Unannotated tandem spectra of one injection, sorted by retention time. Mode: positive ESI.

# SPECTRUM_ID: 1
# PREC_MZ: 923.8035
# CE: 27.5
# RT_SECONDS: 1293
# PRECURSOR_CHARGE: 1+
71.0860; 24
80.0507; 17
91.9523; 31
94.9714; 18
221.1853; 19
291.3647; 20
494.9575; 19
923.8024; 100
END

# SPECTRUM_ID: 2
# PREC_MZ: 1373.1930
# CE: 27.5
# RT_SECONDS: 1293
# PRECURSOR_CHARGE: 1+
172.1578; 32
186.1936; 28
327.2303; 61
329.2444; 66
463.1787; 30
697.5856; 100
698.5915; 76
723.6023; 63
724.6025; 95
779.4166; 33
END

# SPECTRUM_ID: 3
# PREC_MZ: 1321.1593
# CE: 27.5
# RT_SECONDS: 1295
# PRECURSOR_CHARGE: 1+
91.9532; 8
161.1334; 3
303.2302; 72
304.2336; 17
329.2473; 2
369.3542; 4
370.3563; 3
671.5760; 100
672.5791; 93
697.5869; 3
698.5935; 3
END

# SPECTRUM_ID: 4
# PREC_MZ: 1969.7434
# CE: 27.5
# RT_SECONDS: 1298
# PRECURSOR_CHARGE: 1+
303.2301; 32
304.2333; 3
329.2446; 4
369.3530; 4
370.3554; 3
671.5758; 100
672.5784; 24
697.5923; 12
698.5956; 3
END

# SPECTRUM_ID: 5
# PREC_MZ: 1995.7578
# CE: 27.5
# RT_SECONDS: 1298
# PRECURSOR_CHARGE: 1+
161.1324; 2
303.2300; 29
329.2460; 38
330.2491; 4
369.3527; 6
370.3553; 3
671.5763; 84
672.5787; 19
697.5915; 100
698.5952; 27
735.3625; 2
END

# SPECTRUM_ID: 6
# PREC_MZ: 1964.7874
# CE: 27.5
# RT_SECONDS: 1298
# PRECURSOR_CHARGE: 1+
135.1173; 6
147.1171; 9
149.1325; 4
161.1329; 9
175.1487; 7
189.1639; 3
203.1798; 3
215.1797; 4
233.2267; 3
243.2104; 6
247.2430; 3
257.2268; 3
259.2428; 3
273.2579; 2
287.2739; 4
369.3525; 100
370.3562; 15
671.5763; 3
END

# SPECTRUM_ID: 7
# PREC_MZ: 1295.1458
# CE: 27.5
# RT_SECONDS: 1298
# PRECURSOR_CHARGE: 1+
91.9515; 54
303.2304; 62
304.2329; 14
329.2455; 52
330.2485; 10
352.3749; 8
365.8972; 8
369.3539; 11
400.2855; 8
645.5535; 10
671.5780; 100
672.5791; 92
697.5942; 52
698.5991; 55
747.6951; 9
876.9075; 9
899.8881; 9
969.3271; 9
END

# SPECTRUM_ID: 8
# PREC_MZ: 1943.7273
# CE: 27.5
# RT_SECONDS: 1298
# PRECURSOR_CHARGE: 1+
134.2608; 2
146.6255; 2
194.2317; 3
256.2553; 3
303.2300; 30
329.2471; 14
369.3520; 10
370.3561; 8
465.5701; 3
468.6839; 3
645.5629; 6
671.5761; 100
672.5786; 25
697.5926; 46
698.5954; 12
920.7057; 4
END

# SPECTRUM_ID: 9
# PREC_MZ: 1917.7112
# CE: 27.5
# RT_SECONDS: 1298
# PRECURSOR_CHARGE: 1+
293.2776; 2
303.2299; 32
304.2331; 3
369.3509; 5
376.6842; 2
381.5790; 2
557.7230; 2
671.4771; 2
671.5762; 100
672.5786; 25
697.5958; 3
821.5877; 3
1346.8094; 3
END

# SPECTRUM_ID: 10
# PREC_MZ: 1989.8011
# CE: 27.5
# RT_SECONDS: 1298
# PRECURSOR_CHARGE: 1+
147.1172; 12
149.1324; 3
161.1332; 10
175.1484; 4
179.1791; 3
189.1642; 4
203.1804; 3
215.1800; 4
233.2266; 4
239.0948; 5
243.2115; 7
257.2257; 4
259.2434; 4
287.2734; 3
369.3527; 100
370.3561; 14
1110.5034; 2
1592.4117; 3
END

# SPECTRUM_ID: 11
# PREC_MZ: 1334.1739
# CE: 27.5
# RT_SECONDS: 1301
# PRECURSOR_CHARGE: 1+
220.9201; 7
303.2301; 86
329.2453; 56
375.7410; 8
476.6647; 8
636.6746; 8
671.5752; 100
685.5884; 94
697.5923; 92
779.5652; 9
828.5842; 8
880.9410; 8
1186.4674; 9
END

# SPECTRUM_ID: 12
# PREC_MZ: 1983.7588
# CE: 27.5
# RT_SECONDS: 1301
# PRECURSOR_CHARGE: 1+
167.0562; 10
225.0432; 16
239.0958; 14
299.0627; 13
300.0642; 12
303.2307; 46
319.1826; 10
329.2469; 38
355.0716; 14
359.0321; 11
419.0712; 10
671.5754; 100
672.5813; 24
685.5958; 36
697.5906; 85
698.5945; 15
911.8104; 11
1715.5636; 15
END

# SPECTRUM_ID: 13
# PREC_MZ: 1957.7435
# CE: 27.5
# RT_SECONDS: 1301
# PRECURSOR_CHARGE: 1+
141.4895; 4
147.1175; 5
157.6155; 4
169.8641; 6
265.2818; 5
270.2019; 5
298.7392; 6
303.2319; 38
329.2471; 8
369.3535; 6
453.0930; 7
470.7418; 6
659.5776; 9
671.5761; 100
672.5809; 27
685.5942; 7
697.5969; 20
1015.9484; 8
END

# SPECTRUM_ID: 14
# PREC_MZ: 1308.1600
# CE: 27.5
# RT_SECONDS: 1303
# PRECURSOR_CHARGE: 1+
91.9537; 15
303.2300; 60
329.2451; 21
369.3503; 11
404.8416; 9
671.5759; 100
697.5895; 38
720.9426; 8
1069.1748; 9
1288.1113; 10
END

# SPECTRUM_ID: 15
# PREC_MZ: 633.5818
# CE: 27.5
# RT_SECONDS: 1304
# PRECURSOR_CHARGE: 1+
57.0703; 100
67.0545; 46
69.0701; 57
71.0857; 60
73.9638; 28
81.0701; 61
83.0858; 68
85.1013; 39
91.9506; 84
93.0371; 89
95.0857; 78
97.1015; 63
109.1013; 42
111.1179; 43
217.2142; 29
483.8875; 33
END

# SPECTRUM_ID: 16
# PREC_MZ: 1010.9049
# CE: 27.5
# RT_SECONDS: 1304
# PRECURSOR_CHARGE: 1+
81.0701; 45
91.9475; 56
91.9538; 100
92.9083; 28
95.0860; 40
109.1018; 52
141.1309; 27
150.8799; 38
187.9289; 35
393.0534; 30
497.3306; 34
637.7143; 29
772.0557; 31
847.7361; 34
END

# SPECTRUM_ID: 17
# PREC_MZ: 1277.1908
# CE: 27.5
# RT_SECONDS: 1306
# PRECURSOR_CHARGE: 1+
91.9509; 35
161.1323; 18
202.2061; 17
369.3532; 100
471.8645; 17
END

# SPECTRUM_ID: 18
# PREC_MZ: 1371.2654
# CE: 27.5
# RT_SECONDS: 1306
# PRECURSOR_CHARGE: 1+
123.9749; 44
377.4347; 39
397.3833; 100
502.9723; 41
1104.4592; 44
END

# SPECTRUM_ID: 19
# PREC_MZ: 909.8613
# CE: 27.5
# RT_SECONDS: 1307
69.0700; 38
81.0698; 51
83.0858; 47
85.1014; 34
91.9484; 69
91.9547; 86
95.0860; 43
97.1020; 38
109.1020; 38
376.0532; 42
480.7782; 34
607.5601; 40
608.5635; 100
678.6952; 36
785.9978; 37
831.8077; 37
867.4736; 48
877.3508; 38
END

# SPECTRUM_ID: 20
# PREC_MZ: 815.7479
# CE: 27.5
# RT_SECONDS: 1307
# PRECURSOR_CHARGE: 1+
57.0454; 17
91.9522; 100
159.9326; 22
237.2298; 26
263.1750; 22
288.0707; 23
424.2762; 25
699.3181; 25
815.7433; 36
END

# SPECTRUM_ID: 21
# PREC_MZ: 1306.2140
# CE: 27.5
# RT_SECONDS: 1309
91.9484; 52
91.9543; 47
106.0760; 27
147.1180; 42
161.1329; 29
187.0805; 29
352.9000; 29
369.3516; 100
370.3559; 36
394.0139; 30
399.0860; 31
680.6282; 46
681.6422; 45
690.2142; 29
802.6756; 36
1025.4244; 37
1148.3602; 33
END

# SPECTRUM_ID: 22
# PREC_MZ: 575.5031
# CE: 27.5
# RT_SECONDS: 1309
57.0705; 58
69.0032; 38
91.9500; 100
95.0861; 60
96.8536; 45
142.9250; 45
271.1013; 43
307.0163; 42
341.6748; 42
364.3670; 43
END

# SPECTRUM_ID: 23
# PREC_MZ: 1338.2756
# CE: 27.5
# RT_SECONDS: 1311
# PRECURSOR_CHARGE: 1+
95.0859; 2
109.1017; 2
123.1173; 2
135.1168; 2
147.1176; 5
161.1334; 5
311.2838; 4
312.2897; 54
369.3521; 11
370.3564; 9
371.3584; 5
372.3620; 2
679.6254; 3
680.6352; 100
681.6387; 5
END

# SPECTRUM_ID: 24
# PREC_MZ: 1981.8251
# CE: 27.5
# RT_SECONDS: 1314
147.1174; 16
149.1333; 4
161.1333; 14
162.1361; 4
175.1487; 9
203.1803; 5
233.2281; 4
243.2123; 7
257.2279; 4
305.2455; 37
312.2898; 16
369.3527; 76
370.3560; 63
371.3589; 26
673.5914; 100
674.5967; 6
679.6389; 4
680.6364; 51
END

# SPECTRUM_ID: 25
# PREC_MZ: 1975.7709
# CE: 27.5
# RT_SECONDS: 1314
147.1175; 8
149.1335; 3
161.1336; 9
175.1492; 4
189.1646; 2
215.1804; 4
243.2125; 3
259.2440; 4
305.2455; 37
305.2771; 3
306.2499; 2
369.3524; 68
370.3589; 7
371.3660; 2
673.5914; 100
674.5954; 25
1343.3894; 3
1656.5317; 3
END

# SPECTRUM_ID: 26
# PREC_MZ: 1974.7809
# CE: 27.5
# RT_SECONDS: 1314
147.1167; 9
148.1201; 7
149.1326; 5
161.1324; 10
175.1488; 8
189.1641; 4
243.2115; 7
258.3460; 4
282.5130; 4
283.7352; 5
305.2461; 42
369.3528; 76
370.3562; 41
371.3601; 14
504.5693; 5
673.5919; 100
852.9543; 6
END

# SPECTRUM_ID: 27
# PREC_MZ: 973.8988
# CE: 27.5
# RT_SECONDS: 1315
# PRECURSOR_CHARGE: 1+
81.0704; 77
83.0863; 51
91.9490; 75
95.0862; 88
97.1019; 75
109.1020; 75
122.9442; 49
343.7273; 47
376.0523; 56
380.4391; 50
602.5282; 90
674.6241; 77
676.6374; 100
857.3839; 58
911.9734; 54
END

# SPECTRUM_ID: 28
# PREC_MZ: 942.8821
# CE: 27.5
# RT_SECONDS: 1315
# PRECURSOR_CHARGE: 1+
69.0701; 40
71.0859; 71
79.9078; 31
83.0856; 39
85.1014; 49
91.9478; 64
91.9539; 100
95.0858; 43
97.1014; 53
111.1178; 34
136.9350; 31
146.9013; 37
420.3539; 45
714.0502; 33
END

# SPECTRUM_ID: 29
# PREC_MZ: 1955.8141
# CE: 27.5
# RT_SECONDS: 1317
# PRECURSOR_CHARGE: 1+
135.1167; 4
147.1172; 7
161.1332; 6
175.1482; 3
243.2106; 3
279.2299; 4
305.2458; 38
306.2490; 3
312.2896; 32
369.3527; 36
370.3551; 10
371.3609; 4
647.5765; 7
673.5913; 89
674.5947; 27
679.6329; 4
680.6356; 100
681.6392; 23
END

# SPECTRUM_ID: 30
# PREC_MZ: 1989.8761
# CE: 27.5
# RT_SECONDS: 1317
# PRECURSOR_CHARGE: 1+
147.1170; 4
161.1327; 5
175.1486; 2
305.2458; 22
311.2849; 2
312.2901; 40
313.2930; 4
369.3521; 25
370.3565; 6
371.3614; 5
673.5916; 56
674.5924; 18
679.6320; 6
680.6353; 100
681.6404; 24
682.6382; 2
798.8371; 2
862.9524; 3
END

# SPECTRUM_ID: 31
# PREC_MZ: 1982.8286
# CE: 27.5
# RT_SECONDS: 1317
147.1166; 5
161.1322; 4
257.2273; 3
305.2458; 40
312.2891; 19
369.3524; 38
370.3554; 7
371.3595; 3
673.5914; 100
674.5950; 23
679.6436; 2
680.5178; 3
680.6351; 53
681.6389; 12
1588.4237; 2
1588.8848; 3
1601.7172; 3
1665.1611; 2
END

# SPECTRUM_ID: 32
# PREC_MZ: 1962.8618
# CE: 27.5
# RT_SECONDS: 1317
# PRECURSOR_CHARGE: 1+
147.1171; 2
161.1324; 2
305.2460; 4
312.2899; 34
313.2922; 4
369.3528; 11
370.3559; 6
371.3596; 2
647.5784; 6
673.5973; 4
679.6335; 6
680.5528; 2
680.6356; 100
681.6393; 27
687.6069; 4
END

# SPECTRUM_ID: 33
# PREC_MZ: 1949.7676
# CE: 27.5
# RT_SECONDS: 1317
135.1171; 2
147.1166; 3
149.1326; 2
161.1324; 5
243.2109; 3
305.2458; 43
306.2490; 4
369.3524; 32
370.3567; 6
371.3591; 2
647.5778; 4
673.5914; 100
674.5952; 28
END

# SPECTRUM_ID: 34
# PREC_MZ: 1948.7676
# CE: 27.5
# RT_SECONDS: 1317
135.1170; 4
147.1169; 5
161.1324; 7
243.2118; 3
299.8152; 2
305.2448; 35
339.9536; 2
369.3523; 30
370.3565; 21
371.3598; 9
519.5586; 2
647.5766; 5
673.5914; 100
1076.7080; 3
END

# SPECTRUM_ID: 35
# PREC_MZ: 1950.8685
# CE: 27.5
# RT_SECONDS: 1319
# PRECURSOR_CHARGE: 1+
135.1172; 7
147.1172; 11
149.1327; 4
161.1330; 11
175.1489; 5
189.1642; 4
203.1801; 4
233.2271; 5
243.2113; 6
257.2276; 4
259.2432; 4
287.2741; 4
305.2463; 5
369.3526; 100
370.3559; 16
673.5908; 11
674.5961; 10
675.6000; 5
END

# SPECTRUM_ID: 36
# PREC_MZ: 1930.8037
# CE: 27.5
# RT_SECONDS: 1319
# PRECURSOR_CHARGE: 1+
147.1173; 2
161.1323; 2
279.2305; 14
311.2825; 3
312.2899; 37
313.2932; 4
369.3516; 11
370.3580; 5
371.3563; 2
571.6882; 2
647.5776; 26
648.5829; 6
679.6321; 6
680.5178; 3
680.6362; 100
681.5278; 3
681.6395; 22
688.6062; 3
END

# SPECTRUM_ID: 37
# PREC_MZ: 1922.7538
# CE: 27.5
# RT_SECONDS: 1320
135.1167; 6
147.1166; 5
161.1325; 5
279.2307; 11
305.2458; 32
369.3528; 34
370.3567; 25
371.3615; 9
474.2827; 3
494.2372; 3
565.6113; 3
647.5753; 25
672.5796; 4
673.5922; 100
673.7061; 5
688.6047; 3
782.6005; 3
885.7904; 3
END

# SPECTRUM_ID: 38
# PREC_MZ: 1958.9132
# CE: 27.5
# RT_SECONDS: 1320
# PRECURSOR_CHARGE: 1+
135.1172; 7
147.1172; 11
161.1330; 11
175.1481; 7
189.1636; 4
243.2108; 8
287.2737; 5
305.2452; 10
312.2895; 13
369.3525; 100
370.3557; 16
383.3682; 5
673.5919; 17
674.5920; 17
675.5964; 11
680.6364; 18
681.6419; 20
682.6439; 5
END

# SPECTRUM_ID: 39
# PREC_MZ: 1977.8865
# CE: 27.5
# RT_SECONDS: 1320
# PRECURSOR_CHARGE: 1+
147.1169; 10
161.1323; 13
175.1484; 8
233.2266; 4
243.2120; 6
259.2429; 5
305.2446; 7
369.3524; 100
370.3569; 13
462.6488; 4
505.9656; 4
655.0591; 4
673.5952; 12
674.5986; 9
700.3353; 4
779.2751; 5
1308.7250; 4
1953.1799; 5
END

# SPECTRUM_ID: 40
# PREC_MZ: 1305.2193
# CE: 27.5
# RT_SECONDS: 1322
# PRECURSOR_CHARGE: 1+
91.9498; 17
91.9558; 5
135.1176; 3
138.9908; 3
147.1172; 5
214.1641; 2
243.2101; 3
279.2297; 4
312.2901; 47
369.3520; 16
647.5716; 7
679.6260; 3
680.5172; 4
680.6350; 100
772.9113; 3
1023.4882; 4
1099.7781; 3
END

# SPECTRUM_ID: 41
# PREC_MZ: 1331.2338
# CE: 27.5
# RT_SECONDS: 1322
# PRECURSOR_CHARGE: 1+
91.9535; 39
139.8374; 7
161.1332; 15
190.8957; 7
263.1863; 7
305.2466; 37
312.2911; 36
369.3535; 28
370.3546; 11
673.5916; 88
680.6347; 100
688.0811; 7
756.5455; 7
1003.4586; 8
1251.6880; 9
END

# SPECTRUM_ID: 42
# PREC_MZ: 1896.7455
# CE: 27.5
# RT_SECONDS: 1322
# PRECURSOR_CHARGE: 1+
162.8011; 5
172.4351; 5
271.4897; 7
279.2299; 49
369.3521; 17
415.2204; 7
427.6714; 7
482.2053; 7
554.1130; 9
647.5736; 100
648.5806; 25
688.6014; 12
744.5307; 8
1410.6324; 9
1705.3677; 10
END

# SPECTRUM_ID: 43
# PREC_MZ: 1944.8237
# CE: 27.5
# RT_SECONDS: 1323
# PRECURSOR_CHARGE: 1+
135.1166; 8
147.1165; 6
149.1317; 8
161.1325; 9
169.1292; 5
181.8038; 5
232.8504; 5
243.2114; 9
288.3038; 6
290.6238; 6
312.2892; 11
369.3519; 100
370.3557; 16
653.3011; 7
680.6375; 27
END

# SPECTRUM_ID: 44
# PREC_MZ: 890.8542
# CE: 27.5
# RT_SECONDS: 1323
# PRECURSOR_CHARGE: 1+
62.9433; 29
71.0860; 100
85.1016; 87
91.9495; 81
99.8884; 29
289.8552; 31
355.8745; 37
593.5826; 41
798.0135; 41
END

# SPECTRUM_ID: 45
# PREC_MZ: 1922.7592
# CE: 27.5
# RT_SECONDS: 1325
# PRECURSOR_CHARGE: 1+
134.8268; 9
134.8950; 9
139.5241; 9
144.4443; 10
157.0909; 10
226.1463; 14
232.8103; 11
279.2297; 21
290.1885; 14
294.4801; 15
305.2473; 30
369.3524; 29
549.6277; 16
647.5826; 19
673.5887; 100
674.5994; 23
1115.0127; 19
END

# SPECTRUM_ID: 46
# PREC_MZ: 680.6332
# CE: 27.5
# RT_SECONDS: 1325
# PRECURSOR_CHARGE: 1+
91.9482; 38
91.9543; 62
95.0858; 20
269.9746; 20
312.2895; 100
597.4498; 27
680.6339; 66
END

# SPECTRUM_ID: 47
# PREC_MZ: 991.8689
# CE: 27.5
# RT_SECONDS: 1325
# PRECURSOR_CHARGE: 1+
91.9492; 25
97.1020; 12
119.9426; 11
195.9164; 13
226.9521; 11
353.3856; 11
358.8679; 12
634.7463; 11
677.5759; 12
715.9924; 12
907.0217; 13
970.0113; 12
991.8757; 100
END

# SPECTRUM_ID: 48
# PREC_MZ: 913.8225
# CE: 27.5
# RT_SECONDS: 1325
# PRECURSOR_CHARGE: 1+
91.9503; 100
163.0859; 24
163.9750; 23
237.1999; 27
503.6764; 21
607.5649; 29
708.6564; 27
761.3273; 28
886.7998; 30
913.8123; 86
END

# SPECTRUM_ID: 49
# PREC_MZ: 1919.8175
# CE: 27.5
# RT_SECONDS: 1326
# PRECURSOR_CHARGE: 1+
158.5831; 18
162.2069; 19
369.3532; 100
END

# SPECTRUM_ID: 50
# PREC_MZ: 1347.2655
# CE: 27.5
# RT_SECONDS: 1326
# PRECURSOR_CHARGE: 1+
110.9212; 43
126.0905; 48
204.1843; 46
369.3516; 100
646.8654; 51
784.2700; 62
1319.7783; 62
END

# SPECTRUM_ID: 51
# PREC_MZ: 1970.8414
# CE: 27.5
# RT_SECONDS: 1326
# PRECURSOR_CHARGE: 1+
178.8334; 57
210.4298; 57
233.6988; 66
246.1244; 73
248.9084; 63
347.6478; 66
369.3513; 75
527.6495; 85
673.5980; 92
680.6312; 96
1783.8196; 91
1835.5039; 100
END

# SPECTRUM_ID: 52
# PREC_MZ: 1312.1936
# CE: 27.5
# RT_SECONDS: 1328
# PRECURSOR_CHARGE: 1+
91.9480; 43
91.9540; 98
102.0882; 27
117.9746; 29
232.7692; 31
239.9315; 32
305.2474; 48
359.0291; 30
673.5840; 100
850.7175; 38
1165.6594; 35
1191.8914; 43
END

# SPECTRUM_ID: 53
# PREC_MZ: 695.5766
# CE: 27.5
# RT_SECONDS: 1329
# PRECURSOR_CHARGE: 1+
54.0149; 18
91.9498; 41
91.9548; 24
97.0609; 23
134.1358; 21
138.1090; 23
297.9503; 23
303.1472; 28
327.2297; 100
634.7594; 23
695.5707; 60
END

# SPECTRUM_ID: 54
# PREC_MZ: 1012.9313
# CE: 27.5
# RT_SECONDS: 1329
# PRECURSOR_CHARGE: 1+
113.6321; 100
116.2794; 86
278.8389; 97
591.6142; 92
END

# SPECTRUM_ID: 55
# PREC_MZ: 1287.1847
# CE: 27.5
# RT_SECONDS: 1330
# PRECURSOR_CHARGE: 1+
91.9503; 100
106.0831; 23
142.0446; 26
490.9251; 28
1169.1071; 34
1242.6626; 26
END

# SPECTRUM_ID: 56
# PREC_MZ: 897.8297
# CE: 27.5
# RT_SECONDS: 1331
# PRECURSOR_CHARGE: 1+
71.0861; 6
85.1017; 3
91.9500; 4
91.9552; 3
203.1884; 2
292.7359; 3
455.0432; 2
466.5712; 2
507.5837; 3
615.5701; 3
779.4391; 3
897.8277; 100
END

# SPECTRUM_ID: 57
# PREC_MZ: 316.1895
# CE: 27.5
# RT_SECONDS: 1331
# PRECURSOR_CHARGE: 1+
52.4773; 3
56.4763; 3
69.8571; 3
82.5431; 3
90.5265; 4
91.9519; 7
107.1547; 3
108.5603; 4
197.5059; 4
316.1891; 100
END

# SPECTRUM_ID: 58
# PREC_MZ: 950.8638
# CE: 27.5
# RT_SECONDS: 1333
91.9494; 46
95.0858; 14
97.1014; 12
242.1519; 14
950.8630; 100
END

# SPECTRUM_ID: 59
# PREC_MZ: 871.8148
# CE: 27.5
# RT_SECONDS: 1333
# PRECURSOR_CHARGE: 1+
71.0859; 9
85.1015; 4
91.9537; 13
220.2146; 4
264.0351; 5
871.8120; 100
END

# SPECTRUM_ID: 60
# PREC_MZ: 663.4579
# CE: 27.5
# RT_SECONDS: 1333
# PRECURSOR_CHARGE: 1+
57.0704; 11
62.9957; 7
74.9805; 8
91.9539; 20
186.8674; 10
211.2623; 8
221.0320; 9
255.8130; 8
272.2946; 8
439.2065; 22
462.1757; 9
495.2669; 100
551.3301; 39
END

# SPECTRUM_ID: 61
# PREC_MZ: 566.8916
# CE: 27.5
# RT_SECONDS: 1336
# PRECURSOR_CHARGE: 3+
129.7701; 50
226.9529; 90
293.3463; 73
293.5116; 68
432.9725; 79
576.0424; 86
1097.9156; 100
1198.4620; 90
1304.1434; 97
END

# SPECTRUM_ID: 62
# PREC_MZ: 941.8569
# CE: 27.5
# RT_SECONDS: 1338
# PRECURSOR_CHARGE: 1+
70.9312; 20
71.0859; 27
91.9531; 100
98.8644; 19
124.8443; 21
137.9234; 21
685.6204; 35
END

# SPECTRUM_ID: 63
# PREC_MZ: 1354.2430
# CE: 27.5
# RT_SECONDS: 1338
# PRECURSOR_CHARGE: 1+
208.1546; 35
333.2763; 60
508.5126; 33
511.0834; 35
701.6155; 100
777.4323; 31
END

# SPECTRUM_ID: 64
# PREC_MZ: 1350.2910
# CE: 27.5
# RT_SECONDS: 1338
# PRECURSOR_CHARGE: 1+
101.8509; 21
189.1640; 23
369.3518; 100
370.3563; 36
1176.7183; 28
1325.2031; 33
END

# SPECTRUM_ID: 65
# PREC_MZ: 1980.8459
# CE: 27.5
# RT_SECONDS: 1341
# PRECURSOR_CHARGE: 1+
137.0201; 7
307.2618; 36
308.2604; 10
349.2235; 12
369.3522; 43
402.8433; 11
675.6089; 100
676.6190; 26
724.3182; 12
895.9902; 13
1311.4652; 13
1440.1394; 13
END

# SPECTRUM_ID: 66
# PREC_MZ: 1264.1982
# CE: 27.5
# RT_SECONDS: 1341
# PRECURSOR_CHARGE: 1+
91.9483; 68
91.9543; 63
93.0703; 54
95.0860; 100
109.1020; 74
116.0135; 27
121.0202; 30
121.1018; 72
123.1171; 49
135.1173; 71
177.1633; 32
177.9167; 35
193.0512; 30
291.9115; 43
327.6830; 32
418.7173; 39
543.2999; 39
END

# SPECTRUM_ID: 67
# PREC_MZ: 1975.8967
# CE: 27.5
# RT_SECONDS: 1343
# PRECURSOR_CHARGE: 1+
138.0204; 15
152.6740; 18
209.2898; 18
369.3532; 100
392.4532; 24
432.6786; 27
571.4745; 25
649.1745; 28
1222.7765; 32
1431.5222; 32
END

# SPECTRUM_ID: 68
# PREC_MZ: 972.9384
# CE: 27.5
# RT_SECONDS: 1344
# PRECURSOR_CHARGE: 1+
83.0860; 58
85.1017; 61
91.9485; 53
91.9535; 90
97.1014; 100
100.9460; 42
130.0849; 47
376.6853; 46
396.0536; 53
573.1996; 61
END

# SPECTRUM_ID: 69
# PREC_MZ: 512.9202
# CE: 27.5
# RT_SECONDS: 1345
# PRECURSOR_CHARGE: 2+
74.0843; 60
83.5345; 54
91.9492; 100
91.9546; 92
96.4374; 73
110.8377; 58
134.3279; 57
187.5430; 51
198.4975; 61
332.4412; 66
612.4169; 57
1024.9147; 76
END

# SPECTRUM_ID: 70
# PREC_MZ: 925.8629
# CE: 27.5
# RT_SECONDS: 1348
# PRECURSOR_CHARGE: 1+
71.0857; 7
91.9535; 19
95.0357; 4
95.9155; 4
136.1417; 5
536.8365; 6
570.7788; 5
627.5716; 6
925.8605; 100
END

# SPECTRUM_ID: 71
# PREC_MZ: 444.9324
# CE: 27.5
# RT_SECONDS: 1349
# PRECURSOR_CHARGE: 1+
51.6925; 41
58.8965; 55
62.3926; 37
66.4889; 41
67.4244; 49
74.7640; 46
91.9508; 100
140.7333; 46
145.2610; 45
179.2957; 60
403.1052; 58
END

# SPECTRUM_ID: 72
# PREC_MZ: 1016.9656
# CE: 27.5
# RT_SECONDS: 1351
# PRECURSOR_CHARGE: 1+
82.9442; 26
83.0857; 34
91.9533; 100
95.0861; 46
97.1016; 45
111.1174; 39
121.1017; 54
159.1485; 27
167.8791; 30
199.8587; 28
521.4587; 71
717.6804; 59
880.1201; 30
END

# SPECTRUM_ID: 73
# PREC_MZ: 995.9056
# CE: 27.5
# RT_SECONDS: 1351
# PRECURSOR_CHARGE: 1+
91.9510; 80
175.8116; 14
176.0909; 18
995.8969; 100
END

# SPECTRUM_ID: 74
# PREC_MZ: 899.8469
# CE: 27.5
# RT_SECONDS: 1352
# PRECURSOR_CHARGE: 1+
91.9507; 11
93.0369; 8
169.1144; 8
169.1306; 10
265.2896; 8
586.8512; 9
899.8459; 100
END

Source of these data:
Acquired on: Thermo Q Exactive Orbitrap
Study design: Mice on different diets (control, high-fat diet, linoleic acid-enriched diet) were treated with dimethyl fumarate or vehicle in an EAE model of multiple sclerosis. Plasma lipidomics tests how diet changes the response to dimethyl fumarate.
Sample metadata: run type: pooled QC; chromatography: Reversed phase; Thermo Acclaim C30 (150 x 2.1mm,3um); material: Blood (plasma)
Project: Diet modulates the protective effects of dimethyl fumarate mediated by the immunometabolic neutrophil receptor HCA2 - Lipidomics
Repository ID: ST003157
